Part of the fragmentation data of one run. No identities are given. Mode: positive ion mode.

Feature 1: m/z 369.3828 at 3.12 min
369.3834 100
324.3257 69

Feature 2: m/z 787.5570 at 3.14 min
787.5550 100
443.2654 66
727.5362 27
309.2098 12
653.5021 6
383.2463 6
635.4890 6
667.5154 4
401.2574 4

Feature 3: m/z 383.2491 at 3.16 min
323.2231 100
383.2540 36
325.2829 4
309.1996 3
309.2170 3
324.2258 3

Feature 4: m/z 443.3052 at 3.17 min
323.2250 100
309.2085 81
383.2488 34
341.2350 4

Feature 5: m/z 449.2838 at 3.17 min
367.2805 100
449.2802 51
389.2597 29
59.0637 12
104.9937 8
315.2260 7

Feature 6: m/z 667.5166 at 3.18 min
667.5135 100
323.2253 14
607.4925 14
309.2096 14
383.2459 5
367.2783 1
282.1480 1
334.3129 1
327.2215 1

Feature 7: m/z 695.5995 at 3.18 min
351.3062 100
695.5941 36
580.5461 11

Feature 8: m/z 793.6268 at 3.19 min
408.3071 100
793.6229 61
221.1751 51
250.1780 38
362.3027 20
266.1728 18
220.1670 7
249.1689 6
294.1666 5
222.1823 4

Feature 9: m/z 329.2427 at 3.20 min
329.2404 100
98.9852 11
228.1920 6
174.9959 5
59.0640 5
294.1981 4
176.9880 4
252.9995 3
312.2939 3
312.2232 3
88.1148 2
193.1607 2
270.1443 2
102.1274 2
251.0016 2
312.1580 2
276.2077 2
312.3294 1
95.0831 1
175.1494 1
174.9821 1
165.0358 1
62.0633 1
312.3211 1
109.0965 1
102.0900 1
71.0501 1
252.9854 1

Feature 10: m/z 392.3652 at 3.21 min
234.2024 100
149.0224 83
150.0252 42
204.1926 28
250.1974 24
167.0311 12
351.3079 9
280.1598 9
233.1951 8
205.2010 7
168.0372 7
59.0634 7
206.2081 6
346.3235 5
162.1422 5
279.1530 4
232.1871 4
392.3635 4
71.0883 4
262.1545 4
190.1729 3

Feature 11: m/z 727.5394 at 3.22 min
667.5125 100
443.2636 21
710.4980 16
383.2455 11
611.2737 11
710.5266 8
309.2169 5
342.0908 5
710.5545 5
408.0946 4
667.3044 3
323.2222 3

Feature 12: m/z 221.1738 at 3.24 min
100.9813 100
143.0572 75
101.0089 72
179.0904 41
143.0254 41
203.1026 39
143.0102 33
136.0783 32
125.0529 30
203.1358 29
83.0019 28
161.0691 26
143.0520 24
203.1167 19
143.0726 16
62.9923 16
97.0032 13
137.0949 12
165.0520 9

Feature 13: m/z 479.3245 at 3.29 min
88.1139 100
479.3233 48
89.1172 23
59.0635 15

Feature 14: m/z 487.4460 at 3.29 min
102.1293 100
487.4412 86
100.1146 8
244.1928 8
101.1068 5
228.1987 4
101.1176 4
427.3204 4

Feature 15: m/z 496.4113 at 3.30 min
111.0920 100
283.1794 53
479.3653 37
184.0683 37
479.4108 36
461.3563 33
283.1694 28
408.3099 28
111.0567 25
479.3761 22
167.0665 18
414.2729 17
414.2543 14
133.0916 12
132.1346 8
479.4812 7
413.2715 7
359.1620 6
133.0822 4
103.0448 3

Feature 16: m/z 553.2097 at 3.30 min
553.2098 100
497.1522 39
441.0804 17
351.0400 17
493.2304 3

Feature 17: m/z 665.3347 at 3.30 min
609.2735 100
351.0379 56
665.3365 54
407.1027 48
553.2084 12
203.1819 5
147.1221 4

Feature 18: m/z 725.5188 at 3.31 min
725.5143 100
609.2701 18
351.0358 8
717.0066 7
407.1003 6
609.2879 4
59.0653 4
335.1208 4
553.2257 3
234.2046 2
413.2746 2
341.3333 2
133.0851 2
221.1403 1
590.8691 1
60.0638 1
177.1123 1
441.2646 1
408.1005 1
665.3331 1
89.0615 1
609.3145 1
318.3084 1
392.2833 1
491.4206 1
339.2811 1
335.1783 1
89.1137 1

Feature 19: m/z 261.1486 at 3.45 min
98.9760 100
160.0005 46
201.0667 30
140.0032 23
99.9804 22
159.0334 22
160.0350 20
141.0057 19
158.9951 18
244.1610 13
220.0585 13
179.0694 12
200.0177 12
200.0669 11
226.1853 10
201.0230 8
141.0399 8
201.0406 7
226.1503 7
244.1971 6
227.1871 6
219.0531 6
74.1012 6
54.9887 5
174.1096 4
208.1818 4
222.7966 3
222.9061 3

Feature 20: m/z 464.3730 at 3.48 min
464.3723 100
74.0990 56
429.0874 12
423.2521 11
446.3696 9
429.3652 7
341.0176 6
363.2376 6
447.1071 5
431.0807 4
411.2493 4
171.1352 3
447.3828 2
447.3378 2
177.0871 2
223.0712 2
423.3167 2
165.0916 2
423.3318 2

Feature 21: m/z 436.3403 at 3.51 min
436.3409 100
391.2845 63
149.0229 47
419.3507 19
401.3349 16
167.0310 15
419.3097 13
279.1538 12
383.3343 11
419.3832 7
261.1472 6
383.3187 6
365.3211 5
419.2784 4
343.0111 3
57.0723 3
157.1022 3
71.0877 2

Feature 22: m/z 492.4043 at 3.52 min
102.1291 100
475.2939 92
492.4013 79
363.1697 73
419.2336 46
430.2566 41
307.1067 26
251.0455 17
387.1703 9
391.2778 7
101.1108 6
334.3056 6
325.2122 6
100.1138 5
332.2922 5
448.2672 4
432.2767 3
183.1487 3
388.2463 3

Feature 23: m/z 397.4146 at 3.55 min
88.1132 100
397.4131 21
88.0763 5
285.1655 3

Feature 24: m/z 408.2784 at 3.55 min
149.0229 100
391.2832 64
408.2765 50
348.2562 27
167.0327 15
279.1594 10
261.1476 4
113.1322 3
346.2409 3

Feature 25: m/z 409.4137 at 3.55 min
392.2874 100
149.0227 96
100.1116 65
409.4143 45
150.0262 40
349.2614 36
167.0337 14
280.1594 12
168.0352 10
392.3455 10
279.1537 9
262.1503 7
348.2648 6
222.1795 5
83.0853 4
98.9777 4
338.2556 3
347.2448 3

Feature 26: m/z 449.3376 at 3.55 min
449.3349 100
59.0637 70
408.2770 11
348.2525 5
431.3901 3

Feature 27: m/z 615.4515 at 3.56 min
615.4477 100
555.2411 41
606.9455 20
481.2108 17
555.2574 16
555.3813 10
177.1081 6
133.0887 6
555.1918 6
606.9258 5
381.2895 5
332.2898 4
555.3597 4
89.0591 4
457.2809 3
256.1874 3
59.0642 3
598.3937 1
131.0657 1

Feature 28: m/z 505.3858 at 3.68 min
505.3861 100
496.8744 50
133.0854 10
89.0612 7
362.2227 7
503.2986 6
177.1117 6
488.3669 4
221.1403 3
447.3762 3
59.0625 2
370.7340 2
265.1623 2
381.2900 2
341.3409 2
237.0719 2
297.3088 2
57.0734 2

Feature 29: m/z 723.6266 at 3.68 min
365.3222 100
723.6277 49
414.2701 16
413.2650 12
249.2551 5
608.5055 4

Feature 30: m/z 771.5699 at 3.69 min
413.2662 100
381.2976 3

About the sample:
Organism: Homo sapiens
Strain: GSC 8-11
Genotype: ACADM knockdown (shACADM4)
Material: cultured cells
Data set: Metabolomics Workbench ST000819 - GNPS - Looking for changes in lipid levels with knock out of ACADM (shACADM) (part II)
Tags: Metabolomics Workbench, ST000819, MS analysis
